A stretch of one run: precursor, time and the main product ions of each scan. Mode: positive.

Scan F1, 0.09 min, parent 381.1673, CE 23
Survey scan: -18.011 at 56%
x = [63.0170, 63.9646, 88.0329, 126.1399, 202.0893, 215.9414, 228.9697, 248.7716, 381.1670]
relInt = [6, 5, 5, 6, 10, 5, 13, 6, 100]

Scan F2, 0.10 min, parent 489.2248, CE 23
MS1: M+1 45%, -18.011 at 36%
x = [68.9231, 150.0930, 202.0893, 262.7945, 269.0025, 362.7665, 365.6924, 393.3671, 400.9839, 489.2250]
relInt = [6, 7, 12, 7, 6, 6, 7, 7, 9, 100]

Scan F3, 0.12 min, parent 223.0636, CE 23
x = [124.0999, 124.9442, 178.1232, 178.9135, 194.1672, 223.0638]
relInt = [17, 17, 17, 17, 16, 100]

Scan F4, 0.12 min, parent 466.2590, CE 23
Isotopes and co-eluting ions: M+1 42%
x = [55.9758, 97.9809, 202.0893, 203.9305, 204.0279, 228.9638, 238.7862, 268.1270, 329.3506, 356.2456]
relInt = [51, 56, 100, 51, 57, 55, 56, 62, 53, 57]

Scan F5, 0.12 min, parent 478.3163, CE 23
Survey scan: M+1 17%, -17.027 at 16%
x = [60.1329, 60.5483, 63.7725, 102.5594, 141.7780, 175.7677, 202.0893, 228.9608, 228.9727]
relInt = [48, 47, 45, 49, 51, 48, 100, 78, 55]

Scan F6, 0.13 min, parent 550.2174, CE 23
x = [61.2521, 63.4654, 67.5880, 82.2335, 82.4078, 88.3792, 202.0893, 218.5657, 451.6335, 471.8555]
relInt = [52, 59, 52, 50, 58, 48, 100, 51, 55, 73]

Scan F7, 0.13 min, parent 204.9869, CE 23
x = [88.9782, 202.0892, 204.9869]
relInt = [12, 17, 100]

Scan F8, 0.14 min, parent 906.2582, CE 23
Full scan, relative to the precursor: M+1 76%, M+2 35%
x = [145.9099, 162.1198, 202.0891, 234.1026, 355.0704, 429.0892, 568.4269, 652.3038, 867.0692]
relInt = [46, 54, 79, 55, 100, 85, 45, 49, 56]

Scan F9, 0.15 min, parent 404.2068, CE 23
x = [93.6985, 96.4219, 166.5414, 202.0891, 228.9691]
relInt = [48, 57, 61, 100, 91]

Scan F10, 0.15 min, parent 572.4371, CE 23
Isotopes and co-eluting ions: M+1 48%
x = [78.1121, 89.0599, 145.0555, 202.0893, 278.9225]
relInt = [48, 53, 51, 100, 55]

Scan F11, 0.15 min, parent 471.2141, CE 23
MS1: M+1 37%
x = [135.1126, 212.9903, 228.9639, 372.4298, 395.2148, 471.2146]
relInt = [13, 15, 16, 14, 15, 100]

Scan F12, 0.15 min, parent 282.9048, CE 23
x = [53.0527, 147.1364, 202.0891]
relInt = [69, 64, 100]

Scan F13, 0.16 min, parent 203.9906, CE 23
x = [88.9781, 101.8714, 113.8383, 132.8853, 202.0658, 202.0891, 203.9906]
relInt = [12, 10, 11, 11, 22, 24, 100]

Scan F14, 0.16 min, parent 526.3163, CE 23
x = [57.0541, 167.0139, 410.9235, 523.8409]
relInt = [90, 93, 92, 100]

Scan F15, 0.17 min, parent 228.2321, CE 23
x = [55.4079, 60.8427, 63.2169, 63.4899, 71.3029, 86.5411, 184.2171, 188.5947, 228.2320]
relInt = [10, 10, 12, 10, 12, 11, 11, 12, 100]

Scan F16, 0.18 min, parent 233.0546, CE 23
x = [202.0658, 202.0892, 207.8084, 228.9576, 228.9728, 233.0542]
relInt = [20, 23, 11, 27, 37, 100]

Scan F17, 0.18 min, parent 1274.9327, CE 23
x = [228.9612, 293.9563, 297.2502, 298.2295, 435.7861, 440.3592, 459.8094, 581.6967, 641.5803, 993.4640]
relInt = [100, 16, 16, 15, 15, 15, 16, 17, 16, 17]

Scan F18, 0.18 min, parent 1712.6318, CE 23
x = [160.8336, 168.9563, 189.5999, 199.6792, 202.0891, 247.1383, 982.0623, 1360.6427, 1479.2817, 1560.8224]
relInt = [50, 53, 68, 60, 100, 56, 64, 67, 65, 74]

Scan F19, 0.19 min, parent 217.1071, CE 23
x = [84.1087, 90.0277, 93.8921, 155.0704, 162.0692, 183.9458, 217.1066]
relInt = [24, 20, 20, 39, 24, 21, 100]

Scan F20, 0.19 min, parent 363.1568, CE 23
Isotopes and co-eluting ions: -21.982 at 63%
x = [64.9322, 88.9781, 159.1440, 206.8215, 225.9159, 228.9690, 233.0545, 257.9682, 363.1569]
relInt = [16, 16, 15, 18, 15, 31, 32, 15, 100]

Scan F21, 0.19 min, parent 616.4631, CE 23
x = [76.9389, 86.8781, 88.8764, 97.9125, 137.0561, 150.8436, 228.9679, 404.2089, 602.1285]
relInt = [53, 49, 59, 62, 58, 56, 100, 61, 56]

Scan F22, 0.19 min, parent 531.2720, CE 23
x = [202.0658, 225.0380, 228.9672, 518.7658, 531.2720]
relInt = [50, 24, 43, 26, 100]

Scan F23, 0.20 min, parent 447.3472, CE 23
x = [104.1185, 228.9681, 339.9654, 378.7578, 404.1417]
relInt = [42, 100, 45, 41, 42]

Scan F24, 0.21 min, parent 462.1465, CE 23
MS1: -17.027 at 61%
x = [50.9554, 76.0457, 88.9787, 248.7418, 301.9007, 372.4402]
relInt = [88, 84, 79, 90, 100, 93]

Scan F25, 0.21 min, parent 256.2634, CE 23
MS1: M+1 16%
x = [228.9660, 256.2633]
relInt = [3, 100]

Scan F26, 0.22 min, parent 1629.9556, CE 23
x = [228.9604, 228.9725, 261.5144, 311.5734, 439.8127, 546.5641, 732.3958, 766.6257, 872.5025, 1003.5612]
relInt = [77, 100, 71, 72, 71, 67, 69, 79, 70, 72]

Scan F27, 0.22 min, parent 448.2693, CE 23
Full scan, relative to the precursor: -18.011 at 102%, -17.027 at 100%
x = [88.9785, 194.9900, 228.9608, 228.9763, 277.0497]
relInt = [20, 18, 100, 37, 14]

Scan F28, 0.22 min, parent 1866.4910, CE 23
x = [193.7749, 228.9618, 239.3255, 285.5166, 760.1917]
relInt = [78, 100, 85, 78, 89]

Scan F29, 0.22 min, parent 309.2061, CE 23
x = [69.9807, 74.9882, 100.0217, 177.8394, 196.8476]
relInt = [100, 78, 80, 84, 92]

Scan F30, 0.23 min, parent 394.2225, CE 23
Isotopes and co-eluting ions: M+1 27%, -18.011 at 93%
x = [70.0936, 88.9782, 113.0846, 126.9072, 137.0768, 154.0396, 222.0921, 228.9696, 268.0345, 302.7833]
relInt = [73, 100, 71, 60, 75, 91, 74, 83, 68, 60]

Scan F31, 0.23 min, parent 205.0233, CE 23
x = [68.0956, 78.0247, 88.9782, 102.1392, 118.9396, 140.0515, 170.1040, 202.0771, 203.0837, 205.0232]
relInt = [6, 6, 16, 8, 7, 6, 7, 36, 8, 100]

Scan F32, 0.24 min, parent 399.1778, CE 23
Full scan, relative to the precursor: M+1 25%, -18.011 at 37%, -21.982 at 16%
x = [85.1017, 128.9819, 131.1408, 147.1133, 177.8113, 202.0777, 301.9744, 391.0267, 391.1355, 399.1777]
relInt = [2, 2, 2, 2, 2, 14, 2, 2, 2, 100]

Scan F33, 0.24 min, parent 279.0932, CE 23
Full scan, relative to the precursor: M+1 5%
x = [100.9409, 184.0637, 202.0781, 242.2037, 279.0933]
relInt = [2, 2, 12, 2, 100]

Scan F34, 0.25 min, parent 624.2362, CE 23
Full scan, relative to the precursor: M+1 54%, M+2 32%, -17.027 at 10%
x = [88.9782, 106.9054, 190.2385, 202.0781, 228.9688, 327.0822, 371.3621, 471.7157]
relInt = [18, 18, 17, 100, 32, 21, 22, 21]

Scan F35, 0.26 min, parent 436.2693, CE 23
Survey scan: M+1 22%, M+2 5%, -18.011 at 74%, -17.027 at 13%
x = [51.4441, 72.5340, 76.4912, 147.4480, 164.4980, 202.0778, 215.6584, 388.8908, 400.4116]
relInt = [16, 14, 16, 14, 13, 100, 14, 14, 17]

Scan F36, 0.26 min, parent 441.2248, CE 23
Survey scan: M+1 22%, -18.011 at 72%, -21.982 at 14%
x = [106.9149, 117.8704, 125.8363, 202.0776, 441.2244]
relInt = [3, 3, 3, 19, 100]

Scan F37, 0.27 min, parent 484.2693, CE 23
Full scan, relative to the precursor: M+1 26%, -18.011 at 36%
x = [190.9969, 202.0780, 211.2202, 228.9717, 246.7381, 280.0860, 289.9086, 410.9783, 414.0319, 484.2744]
relInt = [15, 100, 14, 17, 15, 19, 15, 14, 16, 30]

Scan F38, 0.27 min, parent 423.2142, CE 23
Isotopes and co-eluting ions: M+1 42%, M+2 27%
x = [59.0253, 71.9465, 184.9078, 199.1015, 202.0783, 228.9630, 289.9716, 421.4333, 423.2139]
relInt = [6, 6, 6, 7, 31, 11, 6, 7, 100]

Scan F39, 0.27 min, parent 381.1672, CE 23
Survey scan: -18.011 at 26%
x = [67.9389, 88.9782, 103.0166, 202.0779, 228.9669, 269.1921, 318.1476, 381.1672]
relInt = [5, 5, 5, 32, 6, 5, 5, 100]

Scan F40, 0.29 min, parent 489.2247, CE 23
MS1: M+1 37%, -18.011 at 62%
x = [75.0125, 79.0413, 84.1099, 97.0387, 98.8940, 202.0893, 228.9610, 328.6657, 408.3550, 489.2250]
relInt = [6, 6, 6, 5, 6, 11, 6, 6, 6, 100]

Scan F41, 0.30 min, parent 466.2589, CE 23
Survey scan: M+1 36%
x = [139.9897, 174.8270, 202.0658, 340.1011, 455.8490]
relInt = [44, 43, 100, 55, 48]

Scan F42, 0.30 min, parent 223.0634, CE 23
x = [58.9748, 88.9859, 143.9727, 195.9450, 202.0891, 223.0637]
relInt = [11, 14, 15, 13, 26, 100]

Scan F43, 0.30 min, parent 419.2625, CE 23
x = [86.9190, 202.0659, 204.1512, 367.9016]
relInt = [52, 100, 49, 41]

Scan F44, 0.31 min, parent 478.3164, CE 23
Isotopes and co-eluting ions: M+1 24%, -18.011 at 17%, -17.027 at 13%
x = [90.9270, 90.9893, 202.0893, 294.0899, 400.2421]
relInt = [47, 45, 100, 48, 54]

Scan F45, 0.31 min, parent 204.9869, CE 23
x = [88.9784, 169.9496, 204.9871]
relInt = [19, 9, 100]

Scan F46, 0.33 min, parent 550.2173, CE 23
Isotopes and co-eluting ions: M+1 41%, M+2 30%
x = [71.0598, 81.0369, 228.9675, 274.9414, 363.1199]
relInt = [64, 62, 100, 58, 67]

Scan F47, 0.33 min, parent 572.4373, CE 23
x = [76.9704, 194.0621, 202.0892, 228.9706, 420.4606, 556.0376]
relInt = [53, 50, 100, 72, 71, 51]

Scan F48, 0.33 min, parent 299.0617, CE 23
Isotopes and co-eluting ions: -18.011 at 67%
x = [60.9469, 185.9579, 202.0658, 221.0624, 276.8753, 299.0627]
relInt = [48, 44, 100, 44, 46, 52]

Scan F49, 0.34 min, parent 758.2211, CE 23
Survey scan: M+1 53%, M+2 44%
x = [221.0841, 228.9623, 239.0956, 281.0512, 299.0615, 355.0697, 359.0280, 415.0364, 429.0886, 503.1079]
relInt = [18, 13, 17, 30, 100, 40, 35, 28, 54, 48]

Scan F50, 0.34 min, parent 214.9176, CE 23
x = [186.9232, 214.9176]
relInt = [37, 100]

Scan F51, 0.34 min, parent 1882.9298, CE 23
x = [156.4771, 196.8836, 286.5071, 638.8027, 777.7302]
relInt = [84, 90, 82, 100, 97]

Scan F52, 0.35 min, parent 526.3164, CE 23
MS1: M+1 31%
x = [75.0600, 89.9310, 90.1124, 446.3689]
relInt = [83, 97, 100, 89]

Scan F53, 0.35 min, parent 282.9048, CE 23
x = [228.9678]
relInt = [100]

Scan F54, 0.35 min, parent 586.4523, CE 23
x = [132.2239, 132.8422, 196.2007, 228.9656, 470.6234]
relInt = [13, 12, 13, 100, 14]

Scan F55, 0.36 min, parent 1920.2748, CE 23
x = [202.0890, 228.9606, 255.6909, 767.4748, 804.6764, 845.4418, 897.4692, 1050.9761, 1170.0514, 1301.7400]
relInt = [63, 100, 36, 41, 33, 40, 34, 50, 34, 36]

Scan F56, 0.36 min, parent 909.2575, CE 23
x = [107.9671, 112.9753, 117.9874, 202.0892, 293.0096, 431.0859, 568.4023, 582.7002, 819.1917]
relInt = [64, 57, 62, 100, 63, 68, 61, 61, 64]

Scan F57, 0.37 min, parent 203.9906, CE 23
x = [203.9905, 204.0272, 204.1477, 204.1764]
relInt = [81, 100, 12, 30]

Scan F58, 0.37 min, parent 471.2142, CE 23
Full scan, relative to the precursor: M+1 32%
x = [110.8957, 438.4096, 469.0173, 471.2140]
relInt = [12, 11, 13, 100]

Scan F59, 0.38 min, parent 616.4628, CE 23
x = [68.0647, 70.4145, 71.9399, 75.4213, 78.1647, 86.3409, 86.5063, 119.7950, 128.1794, 442.2416]
relInt = [82, 100, 91, 83, 83, 88, 90, 81, 83, 89]

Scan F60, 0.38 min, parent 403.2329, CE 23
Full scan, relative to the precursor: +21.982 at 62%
x = [58.4290, 70.2896, 74.1440, 75.7526, 102.5841, 122.2198, 149.3211, 228.9632, 252.2886, 323.5078]
relInt = [29, 35, 29, 30, 34, 32, 31, 100, 32, 32]

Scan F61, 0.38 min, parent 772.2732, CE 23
x = [88.9780, 145.0870, 153.1275, 193.2500, 202.0891, 228.9612, 295.1037, 482.0079, 573.7339]
relInt = [77, 60, 52, 62, 100, 73, 69, 63, 66]

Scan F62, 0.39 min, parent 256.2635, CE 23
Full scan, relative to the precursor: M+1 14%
x = [88.0758, 256.2633]
relInt = [1, 100]

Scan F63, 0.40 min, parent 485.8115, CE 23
x = [70.0271, 145.1037, 170.1509, 201.0950, 203.8676, 228.9646, 283.3381, 354.4239, 468.1816]
relInt = [54, 74, 59, 57, 52, 100, 62, 61, 56]

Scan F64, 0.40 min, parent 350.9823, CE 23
x = [55.0310, 68.0797, 90.9768, 163.0052, 180.8050, 228.9624, 247.1640, 282.9055, 311.1259]
relInt = [60, 50, 100, 61, 48, 89, 50, 66, 52]

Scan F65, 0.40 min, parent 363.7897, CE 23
x = [131.8877, 202.0892, 283.2337]
relInt = [47, 100, 50]

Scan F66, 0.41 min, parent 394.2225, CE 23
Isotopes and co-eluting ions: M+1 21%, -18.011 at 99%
x = [92.9133, 162.8602, 166.1261, 202.0659, 228.9613, 228.9769, 235.0376, 260.9899, 309.8831, 372.4308]
relInt = [16, 16, 14, 37, 100, 24, 17, 15, 15, 16]

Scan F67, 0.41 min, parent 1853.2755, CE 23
x = [170.0756, 228.9615, 232.7603, 454.7050, 593.2010, 678.0897, 853.2867]
relInt = [83, 100, 76, 87, 76, 80, 88]

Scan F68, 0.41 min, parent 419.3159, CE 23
x = [52.0734, 110.0892, 126.0593, 129.8865, 175.8808, 199.0998, 202.0659, 202.0892, 365.9324, 377.6981]
relInt = [48, 59, 51, 49, 49, 46, 94, 100, 52, 56]

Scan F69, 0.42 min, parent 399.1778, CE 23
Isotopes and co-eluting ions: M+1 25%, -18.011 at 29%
x = [138.0853, 139.1585, 181.1676, 228.9667, 399.1772]
relInt = [3, 2, 2, 3, 100]

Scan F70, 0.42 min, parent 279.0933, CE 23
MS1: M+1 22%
x = [64.9608, 70.9183, 228.9696, 279.0933]
relInt = [2, 2, 3, 100]

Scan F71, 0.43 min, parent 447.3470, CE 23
x = [56.0178, 82.9125, 87.0040, 110.1218, 190.8699, 202.0659, 202.0892, 356.7264, 429.1468]
relInt = [49, 50, 54, 46, 50, 100, 96, 47, 80]

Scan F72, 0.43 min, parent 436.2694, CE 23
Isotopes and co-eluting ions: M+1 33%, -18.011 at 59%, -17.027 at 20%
x = [59.0343, 62.0149, 70.9362, 71.0070, 85.9588, 88.9783, 158.9622, 228.9613]
relInt = [53, 51, 52, 50, 53, 69, 50, 100]

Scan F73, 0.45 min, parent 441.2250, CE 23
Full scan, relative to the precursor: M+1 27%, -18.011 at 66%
x = [63.0058, 74.9505, 79.0047, 79.1074, 116.8657, 171.7928, 202.0893, 228.9688, 441.2243]
relInt = [3, 3, 3, 3, 3, 4, 6, 7, 100]

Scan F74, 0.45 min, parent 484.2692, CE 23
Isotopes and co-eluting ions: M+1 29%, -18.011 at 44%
x = [88.9781, 104.8591, 110.9990, 228.9654, 232.8102, 375.8611, 465.0727, 484.2734]
relInt = [52, 38, 40, 49, 43, 47, 49, 100]

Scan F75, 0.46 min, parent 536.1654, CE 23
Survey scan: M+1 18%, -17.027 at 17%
x = [59.0237, 73.0665, 118.0442, 202.0891, 228.9641, 281.0523, 299.0612, 342.7982, 365.0057, 506.4196]
relInt = [53, 55, 58, 100, 62, 77, 68, 58, 52, 58]

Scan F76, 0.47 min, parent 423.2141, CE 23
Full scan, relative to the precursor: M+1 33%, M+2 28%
x = [70.9780, 102.9613, 181.1305, 209.7601, 228.9619, 290.9226, 423.2136]
relInt = [6, 7, 7, 6, 7, 6, 100]

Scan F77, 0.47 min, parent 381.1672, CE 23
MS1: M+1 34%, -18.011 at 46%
x = [52.9545, 88.9782, 128.9000, 202.0658, 232.8438, 278.9083, 358.0238, 381.1666]
relInt = [6, 7, 6, 10, 6, 5, 6, 100]

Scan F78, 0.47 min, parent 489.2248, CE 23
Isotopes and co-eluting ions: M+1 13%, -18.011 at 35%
x = [91.8981, 94.1231, 149.8266, 312.1206, 338.0641, 489.2241]
relInt = [6, 5, 6, 7, 6, 100]

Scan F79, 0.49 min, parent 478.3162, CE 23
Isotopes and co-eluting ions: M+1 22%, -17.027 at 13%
x = [118.9990, 228.9677, 339.1750, 476.2350]
relInt = [74, 100, 62, 70]

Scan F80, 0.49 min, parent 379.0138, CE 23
x = [81.1127, 93.0354, 106.1050, 139.9996, 203.0857, 248.7466, 337.9750]
relInt = [25, 23, 19, 20, 100, 22, 30]

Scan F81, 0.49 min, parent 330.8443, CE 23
x = [69.0800, 118.1314, 202.0891]
relInt = [65, 62, 100]

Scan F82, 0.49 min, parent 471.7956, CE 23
x = [74.9036, 165.1469, 173.0371, 202.0892, 204.9745, 228.9679, 357.9182]
relInt = [48, 53, 51, 100, 56, 56, 57]

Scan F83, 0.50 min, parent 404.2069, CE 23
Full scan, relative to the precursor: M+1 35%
x = [56.9132, 151.0129, 161.1862, 202.0775, 231.9465, 265.9424, 304.6935, 317.7362, 374.0539]
relInt = [23, 24, 23, 100, 22, 21, 22, 21, 20]

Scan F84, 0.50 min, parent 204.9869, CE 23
x = [103.8618, 107.8459, 176.9925, 202.0777, 203.0837, 204.9870]
relInt = [9, 10, 12, 52, 9, 100]

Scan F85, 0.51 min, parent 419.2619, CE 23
x = [108.0536, 108.9656, 130.1447, 169.8201, 202.0777, 243.7882]
relInt = [20, 21, 21, 24, 100, 26]

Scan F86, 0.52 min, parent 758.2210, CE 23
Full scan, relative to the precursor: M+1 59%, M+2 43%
x = [202.0780, 221.0851, 239.0953, 281.0503, 299.0616, 355.0700, 359.0286, 415.0363, 429.0890, 503.1084]
relInt = [26, 18, 24, 35, 100, 52, 44, 38, 74, 63]

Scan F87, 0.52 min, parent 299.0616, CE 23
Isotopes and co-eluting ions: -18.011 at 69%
x = [63.9373, 117.9902, 128.8834, 202.0779, 225.1277, 228.9721, 269.1895, 299.0620]
relInt = [17, 18, 19, 100, 40, 40, 18, 30]

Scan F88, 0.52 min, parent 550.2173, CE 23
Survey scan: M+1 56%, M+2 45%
x = [71.8795, 169.0032, 202.0782, 228.9663, 378.4171, 456.1679]
relInt = [17, 19, 100, 24, 24, 19]

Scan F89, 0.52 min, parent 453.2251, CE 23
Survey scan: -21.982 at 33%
x = [51.9854, 202.0780, 228.9656, 269.1711, 288.8211, 453.2241]
relInt = [14, 100, 17, 14, 14, 75]

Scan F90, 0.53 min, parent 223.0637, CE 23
x = [60.0666, 131.8675, 202.0782, 223.0636]
relInt = [9, 10, 63, 100]

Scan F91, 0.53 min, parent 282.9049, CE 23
x = [52.9936, 81.0182, 128.8858, 202.0775, 228.9598, 242.9618]
relInt = [17, 15, 18, 100, 17, 18]

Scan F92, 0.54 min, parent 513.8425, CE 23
x = [98.9724, 115.8873, 126.9358, 133.1438, 180.0770, 202.0657, 270.9589, 291.0089, 375.1358]
relInt = [44, 50, 42, 48, 54, 100, 45, 52, 50]

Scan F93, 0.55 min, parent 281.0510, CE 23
x = [74.0763, 155.9343, 186.8840, 240.9768, 248.1653, 281.0511]
relInt = [27, 26, 28, 27, 30, 100]

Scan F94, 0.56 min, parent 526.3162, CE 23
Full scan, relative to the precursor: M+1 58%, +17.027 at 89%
x = [67.0475, 85.9231, 123.1505, 228.9651, 301.7409, 314.2934, 356.8485]
relInt = [58, 60, 59, 100, 62, 68, 71]

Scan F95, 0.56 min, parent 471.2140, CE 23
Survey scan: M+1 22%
x = [70.9866, 131.1489, 160.8166, 202.0658, 228.9579, 228.9699, 282.7806, 331.3576, 451.9820, 471.2133]
relInt = [14, 13, 13, 30, 14, 22, 19, 14, 16, 100]

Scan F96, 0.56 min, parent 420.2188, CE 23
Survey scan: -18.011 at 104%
x = [52.9716, 74.0952, 94.0869, 106.9792, 125.8753]
relInt = [96, 100, 83, 92, 85]

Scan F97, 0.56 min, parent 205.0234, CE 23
x = [88.9783, 102.0482, 202.0658, 205.0232]
relInt = [16, 6, 17, 100]

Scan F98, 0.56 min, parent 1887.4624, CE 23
x = [250.7986, 251.5172, 376.7138, 469.8691, 584.1057, 634.6266, 746.9480, 1224.1780, 1225.9067]
relInt = [79, 89, 94, 98, 87, 100, 93, 90, 91]

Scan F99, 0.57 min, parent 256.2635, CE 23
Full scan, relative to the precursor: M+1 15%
x = [256.2633]
relInt = [100]

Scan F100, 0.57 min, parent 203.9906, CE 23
x = [202.0657, 203.9905]
relInt = [30, 100]

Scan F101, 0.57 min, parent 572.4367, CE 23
x = [87.9636, 134.9663, 224.8560, 228.9689, 310.3024, 388.6888]
relInt = [63, 69, 67, 100, 72, 62]

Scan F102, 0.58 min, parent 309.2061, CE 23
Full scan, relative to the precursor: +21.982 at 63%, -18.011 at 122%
x = [96.9257, 152.3952, 163.1511, 184.3378, 229.4047]
relInt = [86, 85, 97, 100, 88]

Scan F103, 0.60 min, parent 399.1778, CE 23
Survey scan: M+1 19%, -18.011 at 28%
x = [73.0699, 146.8794, 191.1382, 202.0894, 228.9689, 247.0902, 399.1776]
relInt = [2, 2, 2, 4, 2, 2, 100]

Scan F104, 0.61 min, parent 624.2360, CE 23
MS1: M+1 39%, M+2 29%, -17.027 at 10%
x = [66.9416, 202.0892, 228.9686, 288.8078, 309.3344, 328.9984, 441.0109, 518.9360, 536.9142, 550.9720]
relInt = [60, 100, 65, 60, 54, 54, 54, 56, 60, 53]

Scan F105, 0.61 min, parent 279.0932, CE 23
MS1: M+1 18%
x = [95.1136, 246.8451, 279.0931]
relInt = [2, 2, 100]

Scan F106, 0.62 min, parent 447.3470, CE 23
x = [80.0880, 117.9628, 200.9111, 202.0892, 213.8371, 228.9705, 294.7235, 396.8361, 427.2417, 433.0402]
relInt = [57, 68, 66, 100, 65, 74, 58, 76, 61, 69]

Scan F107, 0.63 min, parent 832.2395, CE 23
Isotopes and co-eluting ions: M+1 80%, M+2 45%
x = [221.0845, 228.9608, 228.9732, 239.0953, 281.0508, 299.0618, 355.0695, 415.0351, 429.0891, 512.7553]
relInt = [11, 13, 12, 16, 16, 30, 100, 17, 13, 9]

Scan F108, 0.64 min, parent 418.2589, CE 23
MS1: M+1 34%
x = [75.8775, 90.1274, 228.9678, 230.0892]
relInt = [40, 42, 100, 49]

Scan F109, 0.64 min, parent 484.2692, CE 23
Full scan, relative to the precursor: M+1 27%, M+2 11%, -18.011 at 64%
x = [74.0861, 202.0892, 209.0060, 228.9664, 281.6947, 304.2411, 400.9202]
relInt = [52, 100, 53, 63, 56, 52, 61]

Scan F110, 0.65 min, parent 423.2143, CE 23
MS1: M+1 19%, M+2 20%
x = [82.0669, 84.9787, 128.8757, 228.9614, 231.9943, 268.1251, 423.2137]
relInt = [8, 6, 7, 9, 6, 6, 100]

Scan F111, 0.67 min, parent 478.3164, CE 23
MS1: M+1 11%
x = [72.9972, 99.9989, 103.9879, 171.1328, 228.9628, 293.3356, 305.7750, 329.4094, 427.0435, 461.7612]
relInt = [48, 45, 46, 48, 100, 46, 50, 54, 48, 46]

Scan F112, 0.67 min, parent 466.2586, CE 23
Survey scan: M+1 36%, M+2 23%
x = [60.0804, 74.9466, 88.0196, 202.0892, 212.8165, 276.2503, 299.8698, 364.9912, 381.0828]
relInt = [54, 63, 53, 100, 63, 55, 49, 54, 48]

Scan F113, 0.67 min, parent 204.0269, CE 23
x = [120.8696, 204.0270]
relInt = [10, 100]

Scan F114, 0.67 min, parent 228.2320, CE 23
x = [55.9691, 72.9146, 114.0418, 114.8873, 228.2323]
relInt = [11, 9, 11, 10, 100]

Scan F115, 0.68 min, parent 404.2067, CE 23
x = [65.0331, 88.9781, 120.0964, 149.9416, 204.1928, 235.8333, 343.0124, 392.2084]
relInt = [71, 100, 69, 79, 67, 85, 73, 78]

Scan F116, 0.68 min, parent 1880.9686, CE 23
x = [179.6540, 202.0891, 226.6033, 269.4847, 477.8043, 743.4379, 1148.1224, 1322.3639, 1827.8152]
relInt = [58, 100, 59, 63, 55, 72, 59, 55, 74]

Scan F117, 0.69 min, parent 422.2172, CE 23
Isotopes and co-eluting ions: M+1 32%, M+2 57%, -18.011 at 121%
x = [58.0145, 60.0786, 110.0247, 161.1573, 202.0892, 221.8524, 304.3158, 389.1796]
relInt = [52, 53, 52, 60, 100, 53, 60, 68]

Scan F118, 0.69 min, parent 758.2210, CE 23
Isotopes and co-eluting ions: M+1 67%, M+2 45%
x = [221.0845, 225.0433, 239.0952, 281.0509, 299.0614, 355.0694, 359.0287, 415.0359, 429.0883, 503.1066]
relInt = [14, 12, 18, 27, 100, 44, 35, 37, 57, 53]

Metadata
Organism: Homo sapiens
MS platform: Thermo Orbitrap Exploris 240
Strain: HFF-hTERT fibroblasts
Treatment: mock infection
Material: cultured fibroblast cells
Time: 24 hours post infection
This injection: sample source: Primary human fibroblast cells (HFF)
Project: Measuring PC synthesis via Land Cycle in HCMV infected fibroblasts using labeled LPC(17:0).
